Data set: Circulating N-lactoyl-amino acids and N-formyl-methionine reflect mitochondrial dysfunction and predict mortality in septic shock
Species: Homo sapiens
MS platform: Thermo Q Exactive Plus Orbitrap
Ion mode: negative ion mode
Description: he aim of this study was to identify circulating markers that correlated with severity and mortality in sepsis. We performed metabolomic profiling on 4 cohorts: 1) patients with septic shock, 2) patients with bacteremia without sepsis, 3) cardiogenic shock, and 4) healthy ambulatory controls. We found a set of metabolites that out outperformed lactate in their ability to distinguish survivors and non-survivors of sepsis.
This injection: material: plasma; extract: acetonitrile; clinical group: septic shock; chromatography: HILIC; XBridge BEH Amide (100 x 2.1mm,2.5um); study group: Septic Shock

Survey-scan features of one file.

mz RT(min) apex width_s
101.025 3.74 4.9e7 5
129.019 3.74 1.0e7 9
195.033 3.74 6.1e6 5
253.083 3.74 4.3e6 6
187.061 3.74 1.9e6 6
204.070 3.74 1.8e6 5
142.051 3.74 1.8e6 6
94.925 3.76 3.0e6 9
158.046 3.76 2.1e6 6
134.895 3.76 2.0e6 8
194.046 3.78 1.4e8 5
230.997 3.78 2.6e7 5
345.156 3.78 5.8e6 6
100.004 3.78 5.6e6 5
320.102 3.78 2.9e6 6
376.162 3.78 1.8e6 6
216.981 3.80 4.2e8 6
137.024 3.80 1.2e7 6
232.976 3.80 9.8e6 6
93.035 3.80 8.3e6 6
566.201 3.80 5.6e6 6
529.059 3.80 2.5e6 6
96.960 3.80 2.1e6 6
158.119 3.82 4.5e7 8
241.986 3.84 5.5e6 6
136.892 3.84 2.6e6 7
170.001 3.84 2.5e6 6
181.072 3.84 2.3e6 8
246.992 3.86 1.2e7 7
195.053 3.86 6.0e6 6
336.073 3.86 2.9e6 6
126.905 3.86 2.2e6 6
413.041 3.86 2.0e6 6
134.895 3.88 7.5e6 7
269.067 3.88 5.5e6 6
307.119 3.88 1.7e6 5
133.051 3.90 9.7e6 6
308.078 3.90 5.4e6 5
170.119 3.92 2.6e7 7
117.056 3.92 6.1e6 5
99.046 3.97 5.9e6 5
172.098 3.97 2.3e6 5
232.976 3.99 3.7e6 5
131.071 3.99 3.3e6 6
230.997 4.01 1.0e7 6
261.008 4.01 7.4e6 6
300.040 4.01 3.4e6 7
141.017 4.03 5.0e6 18
327.072 4.03 2.0e6 6
203.083 4.05 1.4e7 6
165.019 4.05 7.9e6 5
188.057 4.05 5.6e6 6
121.030 4.05 2.5e6 6
348.149 4.05 2.3e6 11
443.156 4.05 2.1e6 6
388.107 4.05 1.8e6 6
349.017 4.07 6.7e6 5
541.266 4.07 5.1e6 6
89.025 4.09 4.1e8 5
274.003 4.09 5.3e7 5
87.045 4.09 3.1e6 5
131.035 4.09 2.9e6 6
164.072 4.11 4.4e7 7
190.052 4.11 3.0e7 6
187.042 4.11 2.3e7 6
103.040 4.11 1.8e7 5
193.062 4.11 8.0e6 7
189.056 4.11 7.3e6 6
186.046 4.11 6.0e6 6
277.074 4.11 3.0e6 7
958.921 4.11 2.8e6 5
87.009 4.11 2.5e6 6
179.056 4.11 2.5e6 6
192.066 4.11 2.3e6 6
204.048 4.11 1.7e6 7
89.025 4.13 6.2e8 7
92.035 4.13 4.5e8 7
215.033 4.13 2.8e6 12
279.099 4.15 9.7e6 5
391.028 4.15 7.2e6 5
683.911 4.15 2.7e6 7
103.040 4.17 1.5e8 5
201.058 4.17 7.2e6 6
204.068 4.17 4.6e6 6
719.888 4.17 2.0e6 6
200.061 4.17 1.8e6 6
152.035 4.19 2.3e6 6
129.019 4.23 1.9e6 13
130.087 4.25 8.1e7 6
189.040 4.25 3.6e7 5
116.072 4.25 2.8e6 5
163.061 4.25 2.6e6 6
133.051 4.25 1.8e6 3
865.879 4.27 7.8e6 6
906.943 4.27 5.8e6 6
868.889 4.27 4.5e6 6
879.895 4.27 2.9e6 5
811.824 4.29 4.3e7 7
86.208 4.29 2.0e7 8
130.051 4.29 1.4e7 6
906.904 4.29 5.0e6 5
92.877 4.29 4.5e6 7
541.266 4.29 3.7e6 7
88.041 4.29 3.5e6 5
86.320 4.29 3.4e6 7
818.853 4.29 3.2e6 7
775.850 4.31 3.6e8 7
835.870 4.31 8.7e7 7
126.905 4.31 4.2e7 8
837.846 4.31 2.1e7 8
243.062 4.32 3.4e7 7
372.076 4.34 1.9e7 5
379.034 4.34 4.3e6 6
89.025 4.36 2.2e7 5
183.016 4.36 7.9e6 6
490.177 4.36 4.2e6 8
242.049 4.36 1.8e6 6
146.046 4.38 4.0e6 6
244.094 4.38 2.6e6 7
218.103 4.38 2.6e6 5
227.129 4.38 1.8e6 7
186.077 4.40 4.9e7 8
158.082 4.40 5.4e6 6
303.072 4.40 3.5e6 6
962.931 4.40 3.0e6 6
216.088 4.40 2.6e6 7
356.099 4.40 2.5e6 5
119.035 4.42 5.4e7 7
149.045 4.42 1.1e7 6
147.066 4.42 6.0e6 8
225.113 4.42 4.1e6 6
163.061 4.42 3.1e6 6
142.051 4.42 1.8e6 7
130.087 4.44 5.0e7 6
89.025 4.46 1.7e7 9
160.062 4.50 3.3e7 6
92.035 4.50 1.5e7 13
151.061 4.52 1.6e7 6
133.051 4.52 6.4e6 5
144.067 4.54 2.1e7 5
116.035 4.54 5.3e6 7
130.051 4.54 2.0e6 6
181.037 4.56 8.5e6 13
148.044 4.56 5.8e6 6
75.009 4.56 4.7e6 6
144.030 4.60 7.7e6 9
126.020 4.60 4.4e6 9
194.046 4.60 3.9e6 7
260.023 4.60 2.7e6 9
147.066 4.62 2.4e6 5
151.007 4.64 8.2e6 11
113.061 4.64 2.5e6 6
171.041 4.64 2.1e6 6
176.093 4.66 2.5e6 6
534.167 4.66 2.3e6 13
209.057 4.70 9.2e6 7
199.098 4.76 5.6e6 5
222.135 4.76 1.8e6 8
327.066 4.76 1.7e6 6
356.099 4.77 3.2e7 7
182.032 4.77 2.6e7 7
139.026 4.77 2.7e6 7
713.205 4.77 2.2e6 5
180.067 4.79 1.6e7 6
165.005 4.79 5.7e6 7
683.195 4.79 4.8e6 6
324.073 4.79 3.9e6 9
675.166 4.83 1.7e6 7
326.089 4.85 3.1e8 6
653.185 4.85 5.5e7 6
199.969 4.85 7.6e6 6
116.072 4.87 6.4e7 6
150.055 4.87 7.6e6 6
175.025 4.87 2.4e6 7
124.007 4.89 3.2e7 5
146.046 4.89 1.8e7 7
451.103 4.89 1.2e7 7
291.109 4.89 2.0e6 6
128.035 4.91 8.7e7 6
249.022 4.91 1.8e6 6
271.004 4.93 1.7e6 6
379.069 4.99 4.3e6 9
141.017 5.01 7.8e6 39
105.019 5.01 6.5e6 9
261.029 5.01 6.4e6 7
264.088 5.03 5.9e7 5
276.091 5.03 9.2e6 5
506.135 5.03 7.2e6 6
182.043 5.03 6.1e6 6
103.004 5.03 5.5e6 17
147.030 5.03 2.6e6 30
129.019 5.03 2.2e6 15
114.056 5.05 5.5e7 9
202.072 5.05 2.1e7 5
287.052 5.05 2.1e7 5
163.025 5.05 1.7e7 13
111.020 5.05 8.7e6 5
71.014 5.05 7.5e6 3
187.072 5.05 6.5e6 5
284.078 5.05 5.1e6 7
506.152 5.05 4.4e6 6
258.135 5.05 4.2e6 5
210.088 5.05 3.7e6 5
139.007 5.05 3.3e6 5
231.099 5.05 3.1e6 5
512.172 5.05 2.7e6 6
263.046 5.05 2.3e6 6
252.564 5.05 2.2e6 6
280.086 5.05 1.7e6 10
124.007 5.06 6.0e7 5
217.048 5.06 3.1e7 6
92.035 5.06 2.2e7 5
199.098 5.06 1.9e7 5
118.041 5.06 1.5e7 5
169.062 5.06 1.5e7 6
175.072 5.06 1.4e7 5
182.032 5.06 1.3e7 7
177.040 5.06 8.0e6 13
508.167 5.06 7.9e6 6
294.120 5.06 6.4e6 5
306.087 5.06 6.2e6 5
241.108 5.06 6.2e6 6
296.135 5.06 5.1e6 5
132.067 5.06 5.0e6 5
308.099 5.06 4.8e6 5
310.115 5.06 4.7e6 5
176.039 5.06 4.3e6 5
351.141 5.06 3.6e6 5
300.140 5.06 3.6e6 5
369.121 5.06 3.1e6 5
356.102 5.06 2.7e6 5
205.054 5.06 2.7e6 5
342.596 5.06 2.7e6 5
268.083 5.06 2.4e6 5
314.119 5.06 2.4e6 5
433.635 5.06 2.3e6 5
435.637 5.06 2.3e6 5
371.137 5.06 2.2e6 6
349.125 5.06 2.1e6 6
90.986 5.06 1.9e6 3
185.057 5.06 1.8e6 6
432.627 5.06 1.7e6 5
181.072 5.08 3.0e8 7
161.046 5.08 2.3e7 5
173.057 5.08 2.2e7 7
217.030 5.08 8.8e6 14
153.092 5.08 6.8e6 5
241.093 5.08 6.7e6 7
259.013 5.08 2.8e6 6
371.055 5.08 1.9e6 5
379.161 5.08 1.9e6 5
95.014 5.08 1.8e6 6
247.051 5.10 5.1e8 6
132.030 5.10 2.7e7 7
183.089 5.10 1.6e7 6
191.056 5.10 8.9e6 6
248.048 5.10 6.5e6 5
136.052 5.10 3.1e6 6
114.020 5.10 3.0e6 7
166.062 5.10 2.8e6 9
543.281 5.10 2.7e6 6
133.051 5.10 2.0e6 5
182.997 5.12 5.5e6 5
321.130 5.12 3.0e6 5
249.061 5.12 2.4e6 7
89.025 5.14 5.8e7 14
155.046 5.14 1.9e7 7
270.062 5.14 1.3e7 5
196.073 5.14 8.6e6 5
139.051 5.14 6.6e6 6
319.115 5.14 6.5e6 6
209.030 5.14 6.0e6 18
216.099 5.14 4.5e6 6
325.135 5.14 3.9e6 6
317.109 5.14 2.5e6 6
342.123 5.14 2.3e6 6
135.030 5.16 5.0e8 7
197.082 5.16 1.1e8 5
149.045 5.16 7.9e7 7
163.061 5.16 8.5e6 7
202.120 5.16 6.8e6 5
315.093 5.16 6.3e6 7
75.009 5.16 5.0e6 8
219.064 5.16 4.7e6 5
223.050 5.16 4.7e6 14
373.125 5.16 3.1e6 7
377.145 5.16 2.5e6 5
117.019 5.16 2.4e6 7
182.057 5.16 2.3e6 5
179.056 5.18 1.5e8 16
185.076 5.18 8.4e7 12
245.078 5.18 8.0e7 6
113.024 5.18 4.6e7 12
92.035 5.18 3.9e7 8
161.046 5.18 3.8e7 7
101.025 5.18 3.0e7 12
119.035 5.18 3.0e7 12
71.014 5.18 2.9e7 10
215.033 5.18 2.7e7 14
118.041 5.18 2.6e7 8
167.066 5.18 2.2e7 10
239.077 5.18 2.2e7 12
74.024 5.18 2.0e7 10
143.035 5.18 1.9e7 12
105.038 5.18 1.7e7 10
123.048 5.18 1.7e7 12
221.053 5.18 1.6e7 14
245.097 5.18 1.3e7 12
149.055 5.18 1.1e7 10
131.035 5.18 9.8e6 10
425.142 5.18 9.3e6 6
87.009 5.18 8.6e6 12
222.062 5.18 7.6e6 12
85.030 5.18 6.5e6 12
184.073 5.18 5.7e6 12
431.162 5.18 5.3e6 6
365.139 5.18 5.0e6 6
136.052 5.18 4.8e6 6
388.071 5.18 4.6e6 5
228.082 5.18 4.3e6 12
90.019 5.18 4.1e6 12
359.120 5.18 3.8e6 7
72.993 5.18 3.4e6 12
341.045 5.18 3.2e6 6
154.062 5.18 3.1e6 10
95.014 5.18 3.0e6 7
367.105 5.18 2.6e6 12
125.024 5.18 2.0e6 12
100.031 5.18 1.7e6 12
324.073 5.20 4.6e7 5
439.161 5.20 6.3e6 5
504.136 5.20 4.0e6 5
379.069 5.20 2.8e6 10
221.067 5.20 2.7e6 13
171.041 5.20 2.4e6 5
427.160 5.20 2.3e6 5
510.156 5.20 2.2e6 6
244.065 5.22 2.7e7 5
424.129 5.22 2.7e7 5
430.148 5.22 1.4e7 5
102.056 5.22 3.6e6 5
495.224 5.22 2.6e6 5
200.075 5.22 2.0e6 5
373.114 5.22 1.9e6 6
215.067 5.22 1.8e6 5
168.981 5.22 1.8e6 5
182.064 5.22 1.7e6 5
217.108 5.24 2.2e6 6
211.061 5.24 2.0e6 5
319.067 5.26 7.7e6 5
287.089 5.26 6.7e6 6
278.070 5.26 4.9e6 5
347.085 5.28 5.3e6 5
145.014 5.28 3.4e6 6
267.110 5.28 2.4e6 5
245.043 5.28 2.1e6 3
167.021 5.30 1.5e8 7
335.050 5.30 7.3e7 5
357.032 5.30 3.4e6 5
166.013 5.30 2.5e6 5
154.966 5.30 2.2e6 5
168.018 5.30 2.2e6 6
165.005 5.30 1.9e6 5
209.067 5.30 1.8e6 6
323.079 5.31 4.2e6 7
303.058 5.31 3.4e6 7
183.066 5.31 2.2e6 5
211.028 5.31 2.2e6 8
333.069 5.31 2.0e6 5
359.048 5.31 1.9e6 5
329.099 5.31 1.8e6 7
165.040 5.33 2.8e7 6
279.053 5.33 5.2e6 5
191.020 5.33 5.2e6 39
147.030 5.33 4.7e6 7
129.019 5.33 3.3e6 9
149.046 5.37 5.1e7 5
329.109 5.37 3.8e6 4
215.092 5.37 3.3e6 5
185.082 5.39 3.5e6 5
102.056 5.41 8.6e6 6
114.980 5.41 2.3e6 4
200.033 5.43 4.0e6 5
191.056 5.45 5.9e6 5
171.066 5.45 1.7e6 6
142.975 5.47 2.9e6 16
156.991 5.49 4.0e8 14
352.945 5.49 4.2e7 10
254.968 5.49 2.3e7 12
450.922 5.49 2.0e7 8
139.976 5.49 8.0e6 16
548.899 5.49 6.8e6 7
91.051 5.49 6.7e6 7
310.935 5.49 5.1e6 14
408.911 5.49 4.0e6 13
88.040 5.49 3.7e6 5
646.876 5.49 2.7e6 7
173.082 5.51 1.8e6 5
384.982 5.53 6.0e6 6
381.972 5.53 3.6e6 6
